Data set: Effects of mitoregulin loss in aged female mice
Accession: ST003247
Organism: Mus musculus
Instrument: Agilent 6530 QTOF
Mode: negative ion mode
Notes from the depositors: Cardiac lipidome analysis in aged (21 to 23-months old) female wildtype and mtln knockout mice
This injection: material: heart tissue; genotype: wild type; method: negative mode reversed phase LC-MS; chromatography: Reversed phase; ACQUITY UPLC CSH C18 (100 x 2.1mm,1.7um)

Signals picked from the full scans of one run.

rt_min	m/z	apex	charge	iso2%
6.88	797.5	5.8e2	1	-
6.89	844.5	9.6e3	1	14
6.89	659.5	5.3e3	1	-
6.89	838.5	3.5e3	1	29
6.89	814.5	1.5e3	1	-
6.89	890.6	1.1e3	1	-
6.89	805.5	1.0e3	-	-
6.89	804.5	1.0e3	-	-
6.89	670.5	8.5e2	-	-
6.89	816.6	7.2e2	1	-
6.89	799.5	7.1e2	-	-
6.89	769.5	5.5e2	-	-
6.90	759.5	7.4e3	1	12
6.90	980.7	2.7e3	1	23
6.90	801.6	2.3e3	-	-
6.90	806.5	1.1e3	1	-
6.90	932.5	8.5e2	1	-
6.90	874.6	5.3e2	1	-
6.91	834.5	1.9e5	1	10
6.91	732.5	8.9e3	1	12
6.91	790.5	6.1e3	1	17
6.91	126.9	3.6e3	-	-
6.91	810.6	5.6e2	-	-
6.93	621.3	4.6e3	1	-
6.93	623.3	2.5e3	1	-
6.93	648.3	1.1e3	-	-
6.93	159.1	7.4e2	-	-
6.93	149.0	6.2e2	-	-
6.94	776.5	5.6e3	1	-
6.95	585.3	6.0e5	1	23
6.96	1632.1	6.9e2	1	-
6.99	1608.1	4.0e3	1	-
6.99	902.6	1.9e3	1	17
7.00	826.6	3.8e5	1	10
7.00	1568.0	7.3e2	1	-
7.00	1667.1	7.1e2	1	-
7.01	885.5	1.3e5	1	10
7.01	1544.0	1.7e4	1	-
7.01	1649.0	8.5e2	1	-
7.02	762.5	7.8e5	1	11
7.02	1526.0	1.8e4	1	-
7.02	821.5	9.6e3	1	14
7.02	830.5	8.6e2	1	-
7.03	911.5	2.6e3	1	18
7.03	1634.1	1.4e3	1	-
7.03	818.5	1.1e3	1	-
7.04	1570.0	4.9e3	1	-
7.06	852.6	1.1e5	1	10
7.06	721.5	2.4e3	-	-
7.07	720.5	2.2e3	-	-
7.07	758.5	7.0e2	-	-
7.08	1552.0	5.1e3	1	-
7.08	1511.0	9.7e2	1	-
7.09	1596.1	1.9e3	1	-
7.09	1520.0	1.1e3	1	-
7.10	788.5	4.3e5	1	10
7.10	772.5	1.1e3	-	-
7.10	1642.1	6.2e2	1	-
7.12	1578.1	7.5e3	1	-
7.12	1547.1	4.5e3	1	17
7.12	1537.0	2.8e3	1	-
7.12	1496.0	9.1e2	1	-
7.13	747.5	3.1e5	1	8
7.13	834.6	1.7e5	1	-
7.13	1592.1	2.1e3	1	-
7.13	1505.1	9.7e2	1	-
7.13	1624.1	8.1e2	1	-
7.14	802.6	2.4e5	1	8
7.14	1560.1	1.6e3	1	-
7.14	580.5	7.0e2	-	-
7.15	301.2	5.9e2	-	-
7.16	810.5	2.9e3	1	14
7.20	864.6	2.9e4	1	11
7.20	761.6	1.6e3	-	-
7.21	860.6	1.5e4	1	-
7.21	722.5	1.6e3	1	-
7.22	828.6	6.8e4	1	9
7.22	814.5	3.9e3	1	-
7.22	798.5	1.7e3	-	-
7.23	738.5	4.2e4	1	8
7.25	998.7	2.7e3	1	25
7.25	824.5	5.3e2	-	-
7.26	890.6	8.7e2	1	-
7.27	836.6	5.3e4	1	10
7.28	553.5	2.1e3	1	-
7.28	786.5	1.4e3	1	-
7.32	764.5	6.3e4	1	8
7.33	862.6	6.4e3	1	-
7.34	797.6	5.0e4	1	8
7.34	852.6	2.6e4	1	17
7.34	796.6	2.1e3	-	-
7.34	787.6	8.0e2	-	-
7.35	887.6	3.3e3	1	15
7.36	810.6	2.0e4	1	-
7.36	791.5	2.7e3	-	-
7.38	714.5	1.2e4	1	9
7.38	1512.1	2.1e3	1	-
7.38	1554.1	1.0e3	1	-
7.38	1530.1	8.1e2	1	-
7.39	1462.0	9.0e2	1	-
7.40	746.5	8.8e5	1	11
7.40	1494.0	3.6e4	1	-
7.41	1538.1	1.4e3	1	-
7.41	874.4	7.6e2	1	-
7.41	1542.1	5.8e2	1	-
7.44	840.6	7.7e3	1	13
7.44	1524.0	2.0e3	1	-
7.44	899.6	6.5e2	-	-
7.45	776.5	3.5e4	1	10
7.46	1520.0	8.4e3	1	-
7.47	740.5	9.2e3	1	12
7.47	866.6	1.4e3	1	-
7.48	1515.1	5.4e2	-	-
7.49	772.5	4.4e5	1	10
7.49	1546.1	5.9e3	1	-
7.49	1207.8	6.8e2	1	-
7.52	812.6	3.7e3	1	-
7.53	786.6	5.0e3	1	-
7.53	1175.8	3.4e3	1	-
7.53	761.5	3.4e3	-	-
7.54	838.6	6.8e3	1	-
7.54	816.6	3.5e3	1	-
7.54	848.6	2.2e3	1	-
7.54	719.3	8.9e2	1	-
7.54	491.4	7.2e2	1	-
7.57	881.6	1.2e4	-	-
7.57	1606.1	1.7e3	1	-
7.58	946.6	7.8e2	1	-
7.59	764.5	1.3e4	1	14
7.59	709.6	1.1e3	1	-
7.61	868.6	6.8e2	1	-
7.63	878.6	1.2e6	1	16
7.63	798.5	2.1e3	1	-
7.63	818.6	9.8e2	-	-
7.63	952.6	6.1e2	1	-
7.65	1609.2	1.3e3	1	-
7.66	722.5	8.7e4	1	7
7.66	775.6	1.8e4	1	11
7.66	1556.1	1.5e3	1	-
7.67	904.6	1.1e3	1	-
7.68	1612.2	5.4e3	1	-
7.68	1582.1	1.5e3	1	-
7.70	778.6	1.5e5	1	7
7.70	752.5	3.2e3	1	14
7.71	748.5	1.1e5	1	8
7.71	767.5	8.6e2	-	-
7.71	1512.1	7.5e2	1	-
7.72	1482.1	5.7e2	1	-
7.74	1638.2	2.2e3	1	-
7.74	1538.1	1.1e3	1	-
7.76	1508.1	7.1e2	1	-
7.77	774.5	2.4e4	-	-
7.77	872.6	7.7e2	1	-
7.78	804.6	3.0e5	1	9
7.78	1564.1	2.8e3	1	-
7.79	801.6	8.5e3	1	12
7.80	698.5	1.4e4	1	9
7.80	751.5	2.1e3	-	-
7.80	818.6	2.0e3	1	16
7.80	728.5	6.9e2	-	-
7.81	760.5	2.4e4	1	-
7.83	1614.2	3.1e3	1	-
7.83	1688.2	6.6e2	1	-
7.83	922.6	5.5e2	1	-
7.85	854.6	4.9e5	1	12
7.85	1664.2	6.0e3	1	-
7.85	1550.1	1.3e3	1	-
7.86	443.2	2.0e3	1	21
7.86	625.4	5.9e2	-	-
7.87	1690.2	9.5e2	1	-
7.89	1600.1	2.5e4	1	-
7.91	880.6	3.8e4	1	12
7.91	1624.1	6.6e2	1	-
7.92	790.5	1.4e6	1	14
7.92	1582.1	8.6e4	1	-
7.92	1626.1	3.5e3	1	-
7.93	582.5	5.4e3	1	8
7.93	664.4	5.3e2	-	-
7.94	816.6	2.4e3	1	-
7.94	859.5	5.3e2	-	-
7.97	775.5	9.3e3	1	14
7.98	1576.1	4.3e3	1	-
7.98	789.5	8.1e2	-	-
7.99	1641.2	5.8e2	-	-
8.00	862.6	6.8e3	1	-
8.00	748.5	6.4e3	-	-
8.02	830.6	2.1e5	1	9
8.02	1616.2	1.3e3	1	-
8.03	898.6	5.4e2	1	-
8.05	716.5	7.5e3	1	11
8.05	608.5	7.0e3	1	11
8.05	585.3	1.2e3	-	-
8.06	892.6	1.7e4	1	13
8.08	690.4	1.4e3	1	-
8.09	736.5	1.5e3	1	21
8.09	1552.1	1.2e3	1	-
8.09	1558.1	1.1e3	1	-
8.10	801.6	1.6e3	-	-
8.11	789.6	4.3e3	-	-
8.12	766.5	5.2e5	1	10
